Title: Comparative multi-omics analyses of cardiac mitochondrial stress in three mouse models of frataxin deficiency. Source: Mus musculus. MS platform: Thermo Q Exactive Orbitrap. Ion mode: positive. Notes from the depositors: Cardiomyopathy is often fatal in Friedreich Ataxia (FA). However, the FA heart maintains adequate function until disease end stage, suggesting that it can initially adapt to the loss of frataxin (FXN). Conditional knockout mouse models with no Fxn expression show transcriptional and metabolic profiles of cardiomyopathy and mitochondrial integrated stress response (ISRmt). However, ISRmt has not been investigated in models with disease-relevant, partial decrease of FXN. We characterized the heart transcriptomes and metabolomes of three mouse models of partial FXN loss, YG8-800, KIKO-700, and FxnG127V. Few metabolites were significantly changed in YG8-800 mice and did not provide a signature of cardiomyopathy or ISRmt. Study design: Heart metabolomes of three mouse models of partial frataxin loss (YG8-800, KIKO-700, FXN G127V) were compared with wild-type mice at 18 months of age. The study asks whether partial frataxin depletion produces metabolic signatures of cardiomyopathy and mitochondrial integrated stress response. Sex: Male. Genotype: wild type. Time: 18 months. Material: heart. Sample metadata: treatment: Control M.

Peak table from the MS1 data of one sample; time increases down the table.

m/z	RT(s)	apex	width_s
255.159	174	3.3e4	5
200.092	175	1.1e5	9
269.160	175	8.7e4	8
286.186	175	5.0e4	7
146.081	176	3.4e5	10
218.102	176	2.9e5	12
382.259	176	7.7e4	14
430.317	176	6.9e4	12
314.218	176	6.7e4	8
376.223	176	3.1e4	8
173.079	177	3.9e5	5
196.155	177	3.8e5	5
356.243	177	3.7e5	7
244.191	177	2.9e5	5
300.201	177	2.2e5	7
226.180	177	2.0e5	5
300.217	177	1.4e5	8
298.201	177	1.2e5	7
192.087	177	1.0e5	5
310.199	177	8.7e4	5
266.174	177	7.1e4	17
428.301	177	6.5e4	9
312.217	177	6.3e4	10
400.270	177	5.4e4	7
196.097	177	5.4e4	8
85.028	177	5.3e4	5
169.134	177	5.0e4	12
264.232	177	4.8e4	10
332.072	177	4.6e4	8
210.113	177	3.8e4	16
252.160	177	3.8e4	7
354.226	177	3.5e4	8
222.149	177	3.3e4	9
192.123	177	3.2e4	5
711.292	177	3.2e4	7
372.274	177	3.1e4	9
202.108	177	3.0e4	156
131.082	179	3.9e5	87
190.180	179	2.0e5	8
404.301	179	1.6e5	8
161.092	179	1.5e5	5
402.285	179	1.4e5	8
346.259	179	1.1e5	7
342.239	179	8.8e4	8
534.312	179	6.2e4	5
267.128	179	5.0e4	10
533.326	179	4.0e4	12
140.071	179	3.7e4	22
298.186	179	2.8e4	8
274.184	180	1.2e5	8
248.164	180	8.2e4	9
490.286	180	6.6e4	8
284.186	180	5.9e4	11
353.232	180	5.0e4	8
206.140	180	4.7e4	14
270.191	180	3.9e4	9
230.175	180	3.8e4	11
310.223	180	3.2e4	50
328.212	180	3.1e4	7
183.113	180	2.8e4	74
294.017	181	3.1e4	8
74.071	184	2.7e4	5
162.113	185	1.2e5	22
157.097	185	4.1e4	162
446.260	185	3.3e4	42
374.254	185	3.3e4	39
157.109	185	3.0e4	127
234.149	187	4.3e4	16
192.945	188	4.7e4	143
272.186	192	5.0e4	50
206.190	192	3.3e4	42
81.046	195	3.6e4	8
123.050	196	9.7e4	13
123.047	196	4.6e4	29
188.074	196	3.5e4	27
114.070	196	3.5e4	40
338.052	198	3.0e5	38
123.050	198	1.5e5	13
190.107	198	6.6e4	54
211.119	200	4.7e4	31
416.374	200	4.1e4	120
260.200	200	3.6e4	36
282.168	201	3.1e4	47
164.107	202	2.8e4	54
140.143	202	2.7e4	27
360.034	204	4.8e4	35
125.060	206	6.4e4	27
114.070	206	3.2e4	62
123.059	208	1.7e5	25
146.060	208	3.3e4	130
75.100	208	3.0e4	152
123.051	209	2.3e5	19
119.061	209	1.3e5	25
123.061	209	8.4e4	23
256.176	209	3.7e4	26
128.046	209	3.6e4	173
114.062	209	3.3e4	41
200.008	209	3.1e4	64
204.087	209	2.9e4	43
318.228	209	2.8e4	40
340.047	209	2.7e4	38
198.011	210	8.2e4	121
316.212	210	4.1e4	43
79.041	210	3.3e4	27
140.070	210	3.0e4	17
124.052	211	2.1e5	26
339.055	211	4.8e4	40
315.178	211	4.1e4	10
331.209	211	3.3e4	80
231.143	211	3.1e4	124
173.079	211	3.0e4	14
433.005	211	2.9e4	27
127.123	211	2.9e4	112
279.032	211	2.7e4	21
299.183	211	2.7e4	66
164.082	213	2.1e5	23
196.993	213	5.2e4	105
74.071	213	4.1e4	75
123.064	213	3.6e4	22
172.119	213	3.4e4	128
271.152	213	2.8e4	17
172.040	215	1.1e5	23
146.087	215	3.9e4	16
156.102	215	3.7e4	173
211.097	215	3.3e4	155
163.087	215	3.1e4	148
154.050	217	2.2e5	26
177.066	217	2.0e5	26
122.547	218	6.5e4	7
328.223	218	3.9e4	51
178.036	219	2.9e4	73
197.092	219	2.8e4	50
150.058	221	2.3e5	25
175.048	221	1.8e5	24
202.180	221	8.0e4	26
192.175	221	5.6e4	26
136.039	221	4.6e4	37
150.078	221	4.2e4	178
146.086	221	3.3e4	18
168.102	221	3.0e4	85
170.092	221	2.7e4	29
96.044	222	2.1e5	29
550.629	222	5.1e4	124
195.117	222	4.4e4	26
323.038	222	2.7e4	24
220.064	223	5.8e4	33
402.234	223	4.3e4	42
222.097	223	3.9e4	24
833.242	223	3.5e4	165
154.086	224	4.6e4	37
167.093	228	1.1e5	26
208.118	228	5.0e4	26
154.098	230	1.3e5	26
133.076	230	3.3e4	114
126.128	231	5.8e4	28
214.943	232	2.7e4	126
148.097	234	2.5e5	21
281.971	236	4.1e4	136
222.116	238	5.2e4	29
165.926	238	4.3e4	152
122.547	239	8.5e4	5
102.034	239	3.8e4	8
123.052	239	3.0e4	41
250.094	240	2.7e5	24
258.170	240	2.3e5	55
220.133	240	9.7e4	32
140.071	240	3.3e4	71
153.102	240	3.0e4	141
114.063	240	2.9e4	9
120.966	242	2.8e4	54
104.992	243	2.5e5	92
268.998	243	2.1e5	8
146.019	243	1.3e5	84
273.167	243	1.0e5	8
148.994	243	9.7e4	175
193.109	243	6.6e4	22
284.972	243	5.1e4	8
178.159	243	5.0e4	30
271.152	243	3.5e4	24
259.129	246	2.9e4	24
164.092	247	1.5e5	22
323.145	247	2.8e4	36
173.129	252	3.1e4	44
140.082	254	9.8e4	29
266.211	254	3.0e4	38
186.996	255	2.0e5	26
222.185	255	8.8e4	38
351.001	255	6.3e4	11
433.005	255	4.5e4	12
393.298	255	4.2e4	57
152.022	255	3.6e4	48
123.941	255	2.8e4	140
146.118	256	1.5e5	41
188.143	256	4.2e4	26
153.090	256	3.4e4	82
117.114	256	3.2e4	114
94.065	256	2.8e4	109
206.102	259	7.2e4	22
271.166	259	3.1e4	113
188.092	260	1.1e5	24
151.062	260	3.4e4	22
358.207	261	7.1e4	32
254.118	263	7.6e4	26
212.149	263	2.8e4	30
174.149	265	1.2e5	29
208.170	265	4.2e4	29
208.118	271	7.4e4	21
161.092	271	7.2e4	21
235.913	271	3.9e4	12
232.119	271	3.3e4	76
208.133	271	2.9e4	36
252.109	272	1.3e5	25
164.144	272	1.2e5	32
233.915	272	4.0e4	14
89.115	273	3.4e4	175
152.949	273	3.3e4	18
168.066	275	7.3e4	25
303.200	276	7.7e4	44
183.074	276	3.8e4	17
184.003	276	3.7e4	89
142.086	277	1.2e5	24
122.547	277	7.7e4	13
200.140	277	4.0e4	18
248.164	277	3.8e4	54
219.145	277	2.9e4	17
102.034	277	2.7e4	29
158.190	283	4.2e4	98
328.212	283	3.4e4	25
114.070	283	3.0e4	37
206.118	288	1.1e5	21
210.113	288	3.5e4	34
118.123	289	3.0e4	78
280.175	293	1.9e5	20
186.128	293	8.7e4	43
199.144	294	7.3e4	23
266.139	296	1.9e5	22
174.185	296	1.4e5	23
209.052	296	3.7e4	126
172.097	296	3.6e4	10
217.107	297	2.8e5	17
235.118	297	2.4e5	17
252.144	297	2.4e5	17
245.113	297	5.2e4	17
337.042	297	4.1e4	25
155.070	297	3.0e4	22
187.108	298	5.8e4	27
346.222	298	4.4e4	23
347.095	298	4.1e4	17
252.064	300	2.8e5	21
225.030	300	1.2e5	136
437.175	300	1.1e5	13
268.038	300	4.7e4	19
293.090	301	8.7e4	20
246.056	301	7.7e4	21
315.060	301	5.8e4	21
686.202	301	4.0e4	180
120.102	301	3.7e4	23
162.113	301	3.4e4	8
148.061	301	3.2e4	46
174.128	302	2.9e5	31
225.127	302	2.8e5	17
415.193	302	1.6e5	12
209.100	302	7.7e4	15
290.196	302	7.5e4	23
342.212	302	4.9e4	18
298.155	302	4.8e4	18
253.158	303	1.4e5	17
150.128	303	1.3e5	23
314.181	303	9.9e4	22
266.153	303	8.2e4	19
238.180	303	8.0e4	35
364.077	303	3.7e4	17
194.154	303	3.6e4	26
319.136	303	3.4e4	22
288.180	303	3.1e4	21
328.100	303	3.1e4	13
297.154	303	3.0e4	22
164.067	303	3.0e4	44
166.107	303	2.7e4	10
271.109	305	2.5e5	15
208.090	305	8.8e4	18
206.028	305	4.7e4	42
208.114	305	3.6e4	10
459.157	305	3.6e4	15
288.041	305	3.0e4	19
207.081	305	2.7e4	13
262.982	306	4.3e4	28
170.118	306	2.8e4	159
172.094	307	1.8e5	11
85.028	307	8.2e4	8
220.137	307	7.8e4	18
175.131	307	3.9e4	27
123.092	307	3.9e4	15
144.138	309	4.5e4	9
247.004	309	3.4e4	35
118.123	309	3.1e4	5
269.080	309	2.9e4	9
611.184	310	4.0e4	35
239.106	310	3.2e4	10
761.220	310	3.1e4	57
475.197	311	2.6e5	11
232.177	311	5.5e4	9
180.102	311	5.5e4	15
208.118	311	4.6e4	9
71.049	311	4.4e4	7
198.168	311	3.4e4	20
182.009	311	2.8e4	135
232.164	312	4.0e5	20
232.170	312	1.6e5	20
166.055	312	5.5e4	33
383.054	312	3.1e4	6
173.129	312	2.8e4	13
144.102	314	1.0e5	35
178.035	314	3.4e4	15
294.100	314	3.1e4	7
233.152	315	2.6e5	21
173.081	315	2.0e5	33
85.028	315	1.4e5	12
207.078	315	6.4e4	29
557.185	315	5.1e4	10
118.065	315	5.0e4	165
463.301	315	3.9e4	11
196.004	315	3.6e4	9
399.986	316	7.2e4	26
429.080	316	3.6e4	26
80.948	317	7.9e4	32
71.049	317	4.5e4	8
353.069	317	4.0e4	9
232.139	318	2.0e5	17
107.967	318	1.6e5	28
611.122	318	7.1e4	22
129.139	318	4.5e4	10
277.201	318	4.3e4	41
366.072	320	2.1e5	28
268.998	320	1.1e5	11
610.127	320	6.7e4	18
454.024	320	6.5e4	23
268.128	321	2.1e5	23
573.148	321	1.3e5	18
227.223	321	1.3e5	58
617.191	321	1.0e5	13
309.131	321	9.5e4	15
119.035	321	7.7e4	12
273.167	321	7.3e4	8
128.082	321	5.2e4	8
211.996	321	5.1e4	12
232.118	321	5.0e4	16
175.119	321	4.9e4	22
215.158	321	4.8e4	6
369.046	321	4.7e4	24
71.012	321	2.9e4	13
218.186	322	6.8e4	12
331.112	322	6.1e4	13
636.143	323	1.9e5	17
136.055	323	7.0e4	16
367.076	323	5.6e4	16
661.199	323	5.3e4	12
140.071	323	4.7e4	11
609.125	324	2.8e5	18
479.192	324	2.5e5	18
164.092	324	2.3e5	16
119.035	324	1.4e5	15
557.168	324	1.3e5	15
73.028	324	7.2e4	19
401.983	324	4.5e4	27
186.074	326	3.6e5	18
633.169	326	3.2e5	18
250.051	326	6.5e4	7
391.121	326	4.0e4	13
177.088	327	2.5e5	24
410.073	327	2.0e5	26
136.056	327	1.4e5	13
132.077	327	1.2e5	7
229.155	327	1.1e5	33
424.031	327	9.7e4	27
120.102	327	8.4e4	7
101.107	327	8.2e4	5
122.547	327	8.1e4	6
451.049	327	7.9e4	24
178.072	327	7.8e4	22
184.073	327	6.6e4	24
330.203	327	6.4e4	12
172.112	327	6.2e4	26
389.059	327	4.4e4	21
140.143	327	4.2e4	22
180.077	327	3.8e4	7
160.062	328	1.6e5	24
323.121	328	1.0e5	13
405.036	328	4.6e4	17
133.049	328	3.9e4	17
124.052	328	3.4e4	25
372.076	329	1.5e5	26
448.075	329	1.3e5	27
427.005	329	1.0e5	28
279.155	329	9.3e4	15
267.987	329	6.2e4	12
413.103	329	5.6e4	17
181.015	329	4.7e4	19
201.088	329	4.5e4	25
275.103	329	4.1e4	12
